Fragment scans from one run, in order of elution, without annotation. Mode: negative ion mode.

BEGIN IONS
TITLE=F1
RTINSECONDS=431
804.2 116
779.2 709
719.0 217
531.6 203
509.0 261
480.5 58
470.4 72
429.6 87
399.2 999
386.7 87
379.2 58
363.2 101
342.5 232
338.9 145
320.8 72
END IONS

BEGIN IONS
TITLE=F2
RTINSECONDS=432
831.4 119
805.1 999
746.4 119
539.9 285
511.0 571
485.7 143
442.0 95
422.3 71
405.4 523
370.8 595
355.2 190
342.4 452
317.9 333
302.2 166
END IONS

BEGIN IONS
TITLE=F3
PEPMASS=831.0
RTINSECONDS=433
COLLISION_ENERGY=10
830.8 999
811.0 254
770.9 408
770.5 201
751.0 349
710.9 219
690.8 307
687.0 284
670.9 331
667.0 325
642.9 260
592.8 213
586.9 254
571.0 201
566.9 284
556.9 272
540.9 272
478.9 248
459.0 219
415.0 242
325.0 254
281.2 195
END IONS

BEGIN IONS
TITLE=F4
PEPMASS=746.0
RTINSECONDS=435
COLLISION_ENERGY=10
745.9 999
725.8 287
685.9 237
645.9 307
599.8 218
585.9 356
582.1 524
561.9 425
542.0 287
522.0 583
453.0 356
445.9 583
409.0 237
407.9 297
398.9 198
377.2 228
375.1 297
355.9 406
347.0 208
341.0 317
339.0 257
282.2 326
END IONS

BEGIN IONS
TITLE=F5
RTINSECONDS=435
805.3 999
778.8 363
750.5 218
744.5 327
654.7 54
595.4 545
588.6 145
561.4 91
532.0 327
511.2 145
501.8 254
427.4 109
418.8 127
398.7 418
382.6 109
367.0 291
359.1 218
343.6 109
337.5 436
313.4 218
END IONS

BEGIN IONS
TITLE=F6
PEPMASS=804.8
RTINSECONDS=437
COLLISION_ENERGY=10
804.7 115
787.0 79
764.8 73
744.4 999
724.9 67
597.0 73
573.0 54
561.0 145
558.9 61
530.9 48
522.8 73
521.0 61
506.2 170
482.9 91
480.2 200
475.0 54
427.0 61
421.0 182
406.9 73
281.3 623
255.5 73
255.2 333
END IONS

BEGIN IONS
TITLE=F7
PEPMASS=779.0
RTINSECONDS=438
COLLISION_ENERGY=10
778.8 999
758.8 407
718.9 530
698.8 247
659.0 296
631.0 234
618.9 321
606.3 234
594.9 370
574.9 247
555.0 506
546.9 259
534.9 370
513.0 493
495.0 358
480.2 259
473.1 296
460.9 370
429.0 271
413.1 296
379.0 259
298.9 259
END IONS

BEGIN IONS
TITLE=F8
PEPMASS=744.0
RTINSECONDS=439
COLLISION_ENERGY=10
743.9 999
725.9 418
723.9 672
703.9 262
683.9 557
644.0 401
617.9 270
603.9 262
597.9 401
583.9 606
559.9 336
540.0 483
520.0 287
481.9 401
479.9 270
472.0 303
436.0 270
429.8 311
380.0 336
356.0 279
344.9 295
305.0 418
END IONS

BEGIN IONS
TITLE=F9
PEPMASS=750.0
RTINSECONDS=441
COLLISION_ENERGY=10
750.2 478
749.9 999
729.9 443
709.9 260
689.9 302
649.9 289
629.9 500
570.0 281
565.9 302
545.9 218
543.9 225
539.9 295
526.0 295
480.0 387
473.0 542
445.9 260
438.0 232
433.9 225
431.8 218
406.0 267
321.1 218
315.0 260
END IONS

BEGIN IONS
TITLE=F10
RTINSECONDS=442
752.8 235
745.6 206
641.5 118
532.1 529
513.8 382
491.8 118
486.7 88
457.5 59
446.0 235
443.0 176
399.7 999
386.8 118
379.5 382
359.1 500
338.4 294
322.4 294
315.5 852
302.4 588
END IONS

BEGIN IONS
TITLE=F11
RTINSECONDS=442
894.0 266
778.8 333
642.7 100
574.5 133
545.0 133
499.6 233
405.5 133
398.6 200
394.8 400
385.4 599
367.7 466
358.9 466
342.6 999
339.2 233
321.6 500
318.3 666
314.5 266
301.2 366
END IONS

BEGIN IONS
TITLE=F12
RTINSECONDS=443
804.5 918
778.9 224
669.4 122
656.0 428
514.0 163
485.0 265
446.5 41
425.3 61
420.0 163
403.4 245
398.6 245
386.5 245
380.0 82
359.1 306
353.3 428
341.1 999
319.1 143
314.9 184
END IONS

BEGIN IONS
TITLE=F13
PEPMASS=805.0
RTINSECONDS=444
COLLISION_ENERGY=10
805.0 306
804.8 806
784.8 999
764.9 951
716.8 290
704.9 500
686.9 354
682.9 387
660.9 806
640.9 354
561.0 790
552.9 483
540.9 322
517.1 290
514.9 467
508.9 693
452.9 564
437.0 532
430.9 532
420.9 306
281.2 290
255.3 838
END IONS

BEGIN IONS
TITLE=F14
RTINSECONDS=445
749.5 340
618.7 64
599.4 128
555.0 255
541.8 213
531.5 42
511.5 170
499.5 42
435.2 170
430.7 128
418.7 64
403.5 64
398.8 276
390.8 106
385.7 64
379.0 255
359.1 999
344.6 128
341.0 298
322.8 213
314.4 106
301.3 128
END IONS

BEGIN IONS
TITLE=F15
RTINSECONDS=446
833.7 91
806.8 757
778.9 484
708.9 484
691.7 91
624.0 454
512.2 151
473.0 363
446.5 121
442.2 454
423.2 121
408.3 91
397.0 363
386.0 605
372.5 121
368.0 121
362.6 212
353.7 363
327.7 363
320.0 999
314.3 515
301.3 182
END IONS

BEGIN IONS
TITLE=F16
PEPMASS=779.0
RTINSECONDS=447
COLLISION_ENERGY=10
778.8 999
760.9 249
758.9 433
738.9 325
718.9 314
698.9 346
678.9 397
634.9 278
614.9 281
594.9 451
574.9 444
570.9 252
566.9 332
554.9 375
535.0 263
527.0 339
515.0 321
464.9 249
447.0 418
442.9 252
419.0 260
255.2 371
END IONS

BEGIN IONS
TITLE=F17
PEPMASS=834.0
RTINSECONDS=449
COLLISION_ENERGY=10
813.9 500
794.1 464
733.9 535
671.8 321
669.9 464
643.9 571
609.9 571
592.9 999
584.0 714
569.9 321
543.9 535
532.7 321
526.0 464
474.3 642
437.0 285
419.1 963
402.0 285
399.0 357
388.9 285
378.9 285
331.0 357
305.0 285
END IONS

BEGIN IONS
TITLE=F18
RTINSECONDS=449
806.0 289
803.6 118
779.0 394
764.8 131
717.1 210
542.5 131
501.2 105
482.6 79
438.5 131
431.2 131
419.2 368
405.3 381
399.7 79
394.1 263
381.4 79
372.9 237
352.7 263
340.7 999
327.2 197
322.3 184
314.2 131
301.2 105
END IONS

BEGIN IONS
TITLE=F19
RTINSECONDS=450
806.0 200
779.2 133
745.4 300
740.4 333
598.4 200
578.8 999
572.3 100
546.5 67
498.0 400
493.3 233
438.5 533
428.1 366
393.8 266
386.0 533
379.5 67
373.3 466
359.0 833
350.2 166
342.4 633
327.2 866
END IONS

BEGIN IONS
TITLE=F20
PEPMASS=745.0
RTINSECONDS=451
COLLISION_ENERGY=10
744.8 999
724.9 436
704.8 230
664.9 412
644.8 238
604.9 404
601.0 278
580.9 309
560.9 642
539.0 230
532.9 246
518.9 246
500.9 523
481.0 317
476.8 262
453.0 230
436.9 262
401.1 238
331.0 222
309.0 341
305.0 262
301.2 230
END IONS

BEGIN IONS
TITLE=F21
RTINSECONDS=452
779.7 658
751.4 146
744.3 195
719.1 268
662.7 146
583.3 73
540.5 49
526.5 97
512.0 195
495.2 779
487.2 366
421.5 268
400.8 292
388.0 97
380.0 195
373.2 682
357.5 999
321.4 439
315.2 195
304.0 292
END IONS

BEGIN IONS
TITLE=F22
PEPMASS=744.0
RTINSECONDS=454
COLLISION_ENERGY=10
743.9 999
723.9 905
704.0 716
676.0 434
643.9 358
635.9 339
623.8 528
606.0 339
580.0 584
519.9 415
519.0 339
516.0 396
498.0 434
451.9 471
434.9 339
424.9 659
366.9 528
345.0 547
335.0 434
326.0 396
301.9 302
113.2 377
END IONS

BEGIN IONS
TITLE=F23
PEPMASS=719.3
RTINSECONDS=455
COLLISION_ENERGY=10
719.4 260
718.9 999
699.4 254
658.9 436
638.8 297
618.8 248
598.9 369
593.0 254
577.0 242
554.9 309
516.9 291
514.9 472
513.0 248
490.9 236
475.0 224
454.9 321
450.8 333
429.0 388
415.0 642
399.0 218
370.9 224
333.0 291
END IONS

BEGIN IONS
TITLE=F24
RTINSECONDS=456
805.0 265
778.0 187
744.5 31
717.3 47
619.0 125
516.8 62
470.5 140
452.3 47
440.7 421
422.7 47
407.0 140
397.8 140
362.4 203
358.8 999
350.5 250
338.5 375
322.6 234
314.8 297
END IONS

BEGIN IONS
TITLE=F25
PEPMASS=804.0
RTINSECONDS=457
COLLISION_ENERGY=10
803.9 999
783.8 129
763.8 107
744.4 559
743.8 193
703.9 322
679.9 193
650.7 226
571.0 301
561.8 172
559.9 140
555.8 215
541.9 161
500.1 107
497.0 258
483.9 150
480.2 193
376.0 161
339.0 107
328.2 376
298.1 161
255.2 140
END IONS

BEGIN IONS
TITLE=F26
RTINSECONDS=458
805.0 465
778.3 488
738.3 70
720.3 139
610.7 70
546.4 232
494.0 209
487.6 511
444.8 186
437.0 581
418.3 139
398.8 186
392.5 93
373.4 139
362.5 116
358.6 395
322.1 883
320.0 139
301.3 999
END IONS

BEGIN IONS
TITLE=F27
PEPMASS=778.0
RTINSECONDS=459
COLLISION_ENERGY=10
777.9 999
677.8 176
657.9 118
637.9 274
597.9 333
593.9 294
589.9 196
569.9 235
565.8 294
563.9 98
525.9 353
513.9 255
500.1 196
485.0 118
480.2 235
478.0 118
473.9 196
454.0 176
445.9 196
380.9 353
372.1 98
255.3 627
END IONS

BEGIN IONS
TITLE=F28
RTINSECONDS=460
903.3 88
806.0 999
779.2 558
776.0 118
676.5 88
532.3 294
491.8 206
471.2 206
455.9 176
448.5 59
405.0 676
378.6 411
358.8 676
353.2 646
342.5 59
332.8 235
322.5 411
301.5 176
END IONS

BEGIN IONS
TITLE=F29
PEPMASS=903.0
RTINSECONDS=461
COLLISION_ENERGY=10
902.9 980
882.8 365
842.9 500
822.9 384
782.8 999
719.0 596
678.9 461
671.0 365
625.9 442
593.0 519
567.2 519
562.9 500
558.9 596
519.0 960
513.9 365
476.9 461
416.0 403
412.8 461
375.0 692
321.0 577
318.9 365
311.1 538
END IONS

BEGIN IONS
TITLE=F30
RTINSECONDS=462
778.9 407
740.6 92
736.5 111
556.7 55
531.7 166
490.9 111
472.0 74
457.7 259
437.2 204
426.0 148
418.9 185
408.0 74
399.4 111
386.7 999
375.0 148
362.5 611
358.9 555
339.2 407
326.6 111
322.9 389
314.9 296
302.0 111
END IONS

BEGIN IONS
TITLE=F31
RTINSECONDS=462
808.1 351
796.7 378
778.2 999
750.5 108
612.3 378
585.8 270
571.3 81
540.8 270
532.2 513
509.0 486
487.4 162
482.7 648
470.0 594
448.6 486
426.8 216
398.3 378
384.6 405
358.2 999
342.5 243
320.7 729
314.9 324
301.1 216
END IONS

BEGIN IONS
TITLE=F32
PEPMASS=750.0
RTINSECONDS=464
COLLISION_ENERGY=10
749.9 999
729.8 736
627.0 421
609.9 298
570.0 315
545.9 333
534.0 386
525.9 315
505.9 298
460.9 280
454.0 315
443.9 333
433.0 298
425.0 368
424.0 368
403.0 280
395.9 350
394.0 263
362.9 263
361.0 315
324.0 386
255.4 526
END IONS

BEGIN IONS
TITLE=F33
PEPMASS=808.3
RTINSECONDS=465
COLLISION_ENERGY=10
808.4 673
748.8 510
727.9 530
684.9 897
643.9 612
623.8 530
603.9 795
575.8 653
520.9 857
510.9 836
509.0 612
504.0 816
496.0 673
491.9 530
484.9 592
467.0 999
447.9 571
429.0 571
425.0 510
391.0 530
366.9 550
303.1 530
END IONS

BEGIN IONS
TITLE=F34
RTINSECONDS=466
778.9 906
716.0 349
507.4 279
491.0 186
445.3 325
436.0 93
422.5 163
406.8 232
398.6 372
393.6 163
358.3 999
351.5 93
342.5 372
323.0 93
313.7 186
302.4 441
END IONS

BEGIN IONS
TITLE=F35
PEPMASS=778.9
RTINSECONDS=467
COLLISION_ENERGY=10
779.3 228
778.9 671
758.9 371
718.8 285
718.3 285
698.9 342
671.0 228
658.9 257
594.9 271
555.0 856
547.0 228
526.9 228
515.0 642
480.3 314
455.0 228
453.0 214
435.0 271
427.0 999
422.9 285
418.9 243
339.0 243
255.2 614
END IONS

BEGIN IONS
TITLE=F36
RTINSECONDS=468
806.0 441
778.8 697
534.0 279
470.5 46
464.3 116
452.1 163
438.0 186
418.4 349
405.8 349
368.3 70
359.1 999
351.3 209
340.9 697
338.0 279
323.4 139
313.0 256
301.3 325
END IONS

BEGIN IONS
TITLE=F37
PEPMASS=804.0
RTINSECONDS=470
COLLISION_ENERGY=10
803.9 999
783.8 513
763.8 279
744.4 993
743.9 260
723.9 363
697.0 234
663.8 195
659.9 227
619.9 344
617.9 240
599.9 234
559.9 234
513.9 246
512.0 195
492.0 370
480.2 539
467.0 195
416.2 272
356.0 396
281.3 454
255.2 415
END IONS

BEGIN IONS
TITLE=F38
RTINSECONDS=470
943.0 44
778.9 99
766.5 66
674.2 59
662.2 66
613.0 29
555.5 143
545.0 33
532.2 29
511.8 999
447.8 73
435.6 206
419.4 77
399.3 51
393.2 566
387.0 73
358.4 136
351.5 437
339.0 73
322.9 294
319.9 37
301.2 745
END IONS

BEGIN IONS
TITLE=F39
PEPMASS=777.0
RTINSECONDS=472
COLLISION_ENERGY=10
776.9 999
677.0 760
636.9 506
616.9 535
610.8 492
592.9 478
572.9 563
570.9 703
567.8 506
552.9 563
505.1 450
495.0 436
488.9 478
483.0 591
472.9 478
468.9 450
459.0 929
448.9 422
447.0 703
421.0 436
393.0 619
377.0 492
END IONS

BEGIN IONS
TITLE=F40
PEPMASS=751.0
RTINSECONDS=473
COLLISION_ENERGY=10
750.9 999
730.9 374
710.9 329
690.9 445
630.9 348
610.9 586
607.0 348
586.9 361
567.4 264
566.9 445
546.9 522
545.0 335
526.9 696
520.9 277
517.0 322
506.9 297
502.9 277
462.9 342
412.9 258
403.0 284
331.0 342
303.4 290
END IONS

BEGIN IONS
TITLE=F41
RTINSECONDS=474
810.5 82
804.3 50
778.3 78
650.3 64
614.0 247
593.0 96
537.6 78
511.7 999
485.0 69
457.4 55
435.3 128
418.8 105
408.3 64
399.3 128
393.0 179
379.7 64
366.6 82
363.6 46
358.4 92
351.2 664
318.0 73
301.4 683
END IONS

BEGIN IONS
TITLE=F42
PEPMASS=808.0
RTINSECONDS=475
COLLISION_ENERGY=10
807.9 810
607.8 756
578.9 351
577.9 540
568.0 405
534.1 405
483.9 378
470.8 999
435.9 486
413.9 513
410.0 324
409.0 378
408.0 378
395.0 324
379.0 459
362.9 378
358.9 405
356.0 378
351.3 324
332.0 486
318.1 405
311.0 567
END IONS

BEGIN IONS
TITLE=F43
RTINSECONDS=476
805.0 139
789.4 139
780.3 166
731.2 111
717.8 139
625.4 83
613.9 999
537.7 236
533.2 194
510.6 416
471.9 333
435.2 194
419.1 319
406.4 139
401.7 194
393.0 555
358.8 278
351.2 180
339.6 500
323.0 569
314.8 125
301.2 736
END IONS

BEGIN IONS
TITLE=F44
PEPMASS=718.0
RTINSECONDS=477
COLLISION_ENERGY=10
717.9 999
697.9 307
677.9 338
657.9 307
637.9 262
617.9 228
613.9 177
597.9 276
593.9 177
573.9 181
553.9 208
533.9 194
513.9 488
494.1 245
434.0 211
430.0 211
425.9 218
421.0 181
418.0 177
400.9 218
386.0 188
381.0 239
END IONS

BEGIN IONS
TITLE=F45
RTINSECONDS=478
806.3 291
779.0 500
714.7 62
551.0 437
532.6 104
489.8 166
438.2 187
427.6 208
418.4 104
406.2 187
401.3 999
392.0 166
387.0 583
376.0 250
362.6 250
358.2 229
339.8 458
322.1 500
315.1 583
302.1 666
END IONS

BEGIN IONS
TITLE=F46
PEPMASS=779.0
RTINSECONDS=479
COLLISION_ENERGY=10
779.0 999
738.8 792
698.9 517
678.9 964
658.9 482
654.8 482
594.9 568
578.9 517
576.8 534
574.9 672
570.9 586
554.9 482
534.8 758
525.0 568
498.9 879
497.1 482
492.7 517
439.0 517
434.9 740
393.0 534
382.9 500
367.0 603
END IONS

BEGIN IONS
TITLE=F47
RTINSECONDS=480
805.1 87
779.9 376
745.8 145
690.7 43
527.8 101
501.8 391
491.5 203
473.2 362
443.3 203
427.0 290
422.0 116
418.2 159
405.0 87
399.2 217
387.0 261
369.8 217
358.6 956
342.9 999
339.9 72
334.8 72
315.2 72
302.3 72
END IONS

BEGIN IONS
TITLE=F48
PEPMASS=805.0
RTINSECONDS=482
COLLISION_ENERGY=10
804.8 999
784.9 302
745.6 268
744.9 335
724.8 490
664.9 335
640.9 456
620.9 657
604.9 322
602.9 268
600.9 490
580.9 570
564.9 315
540.9 261
520.9 275
516.9 610
502.9 261
496.9 255
461.0 282
390.9 295
327.0 268
255.2 288
END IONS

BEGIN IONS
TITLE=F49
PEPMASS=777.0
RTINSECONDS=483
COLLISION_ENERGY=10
776.8 999
741.0 333
736.8 521
716.9 495
696.9 580
676.9 393
636.9 965
592.9 341
590.9 316
572.9 427
552.9 546
548.9 418
544.9 359
532.9 640
528.9 350
526.9 324
513.0 316
508.9 384
502.9 307
489.0 341
452.9 444
424.9 316
END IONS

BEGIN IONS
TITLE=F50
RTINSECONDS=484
806.0 692
777.6 500
611.2 307
597.6 384
550.5 576
541.0 346
510.4 231
488.6 692
486.0 307
483.4 576
450.0 154
428.5 307
421.5 538
401.0 883
369.7 730
362.7 115
359.0 692
351.4 231
342.9 461
329.0 154
321.6 999
END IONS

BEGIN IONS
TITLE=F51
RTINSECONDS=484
804.4 98
777.6 82
745.1 115
716.8 115
613.3 98
597.5 98
532.4 82
528.5 49
515.0 147
485.0 344
442.6 82
419.1 360
402.0 65
395.8 688
381.0 279
375.4 98
359.9 999
341.0 802
335.3 98
321.4 98
314.0 213
301.9 311
END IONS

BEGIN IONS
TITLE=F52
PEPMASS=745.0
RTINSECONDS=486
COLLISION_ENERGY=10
744.9 999
724.9 418
704.9 223
684.9 277
664.9 510
644.9 358
624.9 201
581.0 494
559.0 217
554.8 261
544.9 250
540.9 516
520.9 277
500.9 179
490.9 233
472.9 375
454.9 315
438.9 228
410.9 206
403.0 261
401.0 201
353.0 223
END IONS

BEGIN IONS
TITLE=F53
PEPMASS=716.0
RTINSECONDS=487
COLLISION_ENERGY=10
715.9 999
695.9 394
675.9 189
655.9 242
611.9 205
595.9 251
591.9 270
575.9 199
556.0 289
547.9 202
531.9 292
511.9 372
507.9 183
491.9 199
472.0 217
460.0 189
443.9 208
427.9 199
426.0 192
359.0 208
357.0 217
338.9 189
END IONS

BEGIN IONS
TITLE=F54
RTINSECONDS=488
971.2 77
807.2 230
780.9 184
777.4 108
744.0 277
700.2 215
613.9 338
597.2 415
586.0 61
532.7 200
475.6 415
462.2 230
446.7 215
427.3 492
418.5 92
404.2 261
398.2 61
359.0 999
339.4 615
321.1 461
314.3 277
301.6 200
END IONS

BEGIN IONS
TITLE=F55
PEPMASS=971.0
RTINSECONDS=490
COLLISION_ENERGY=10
970.8 999
950.8 786
930.9 599
870.9 613
806.8 839
746.9 999
726.9 626
706.9 613
698.8 626
690.9 626
667.0 706
646.9 733
633.9 679
576.9 559
562.9 559
540.9 706
536.8 573
487.0 746
442.9 559
428.9 573
372.9 693
349.0 626
END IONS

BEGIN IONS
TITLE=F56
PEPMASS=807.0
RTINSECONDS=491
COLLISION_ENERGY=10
806.9 874
787.0 749
766.8 583
746.8 389
667.0 430
622.8 569
582.9 472
558.9 791
544.9 361
542.9 361
529.0 416
518.9 666
512.8 389
495.0 375
479.0 555
477.0 361
423.0 472
383.0 527
345.1 999
339.0 389
337.0 416
319.1 500
END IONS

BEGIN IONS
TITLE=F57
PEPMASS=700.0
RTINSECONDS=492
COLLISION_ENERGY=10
699.9 999
679.9 486
659.9 539
631.9 504
619.9 513
596.1 230
593.9 442
579.8 256
573.9 203
556.0 292
539.9 230
491.9 265
476.1 283
470.0 292
451.8 628
382.0 212
375.1 274
365.9 212
363.0 248
342.9 212
334.0 203
320.0 318
END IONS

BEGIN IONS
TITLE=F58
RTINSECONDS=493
805.5 266
778.8 133
719.6 649
681.1 150
586.0 450
577.9 200
565.8 166
538.8 383
507.5 999
499.4 100
471.8 150
463.1 200
457.5 117
439.5 483
427.5 216
419.1 533
383.1 250
358.7 882
341.3 333
323.4 117
313.6 166
301.8 433
END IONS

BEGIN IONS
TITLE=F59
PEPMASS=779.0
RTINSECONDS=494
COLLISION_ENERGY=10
778.9 938
758.8 632
678.8 816
652.9 591
638.8 999
634.9 530
618.9 489
594.9 897
574.9 714
554.9 571
546.9 530
534.9 897
514.9 673
506.9 489
502.9 469
497.0 918
484.9 449
426.9 449
424.9 428
381.0 428
365.0 550
255.3 469
END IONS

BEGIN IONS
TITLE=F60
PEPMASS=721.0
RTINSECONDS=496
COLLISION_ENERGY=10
720.9 999
700.9 444
680.9 423
660.9 526
640.8 238
634.9 243
620.9 255
600.9 317
596.9 263
580.9 243
576.9 317
556.9 448
536.9 374
534.9 238
516.9 415
496.9 329
492.9 275
490.9 304
476.9 382
454.9 308
421.1 300
414.9 263
END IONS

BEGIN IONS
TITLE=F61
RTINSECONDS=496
779.0 999
745.0 60
716.4 89
581.8 104
507.1 89
491.1 89
469.1 358
442.0 60
419.7 45
404.6 134
397.3 209
386.5 656
379.5 89
358.0 358
338.6 805
320.8 119
314.9 164
302.3 149
END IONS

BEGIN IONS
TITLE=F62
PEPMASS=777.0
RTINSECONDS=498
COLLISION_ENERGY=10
776.8 999
757.1 291
756.9 257
736.9 298
716.9 229
676.9 257
632.9 257
613.0 229
608.8 243
596.9 319
592.9 222
552.9 243
533.0 257
522.8 201
512.9 361
426.9 208
422.9 257
373.0 250
370.9 208
339.0 208
325.2 222
306.9 243
END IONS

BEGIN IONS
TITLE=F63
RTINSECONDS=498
987.0 318
804.3 212
778.8 106
719.6 61
716.2 121
547.2 121
494.4 151
481.2 121
472.4 166
448.0 318
443.7 227
406.9 333
398.5 151
392.0 121
378.0 182
362.4 91
359.0 999
350.8 61
338.8 76
322.0 182
313.5 91
302.3 45
END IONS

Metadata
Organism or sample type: Mus musculus
MS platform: ABI Sciex 5500 QTrap
Preparation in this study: Lens homogenized in PBS, chloroform/methanol extraction with NaCl phase separation, dried organic phase reconstituted in chloroform/methanol; reversed-phase C18 LC, negative mode on ABI Sciex 5500 QTrap (EMS with IDA, precursor scans).
Method: precursor scan 255, negative mode, C18
Material: embryonic eye lens
Time: embryonic day 18.5
Genotype: wild type
This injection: chromatography: Reversed phase; Thermo Accucore C18 (100 x 4.6mm, 2um)
Data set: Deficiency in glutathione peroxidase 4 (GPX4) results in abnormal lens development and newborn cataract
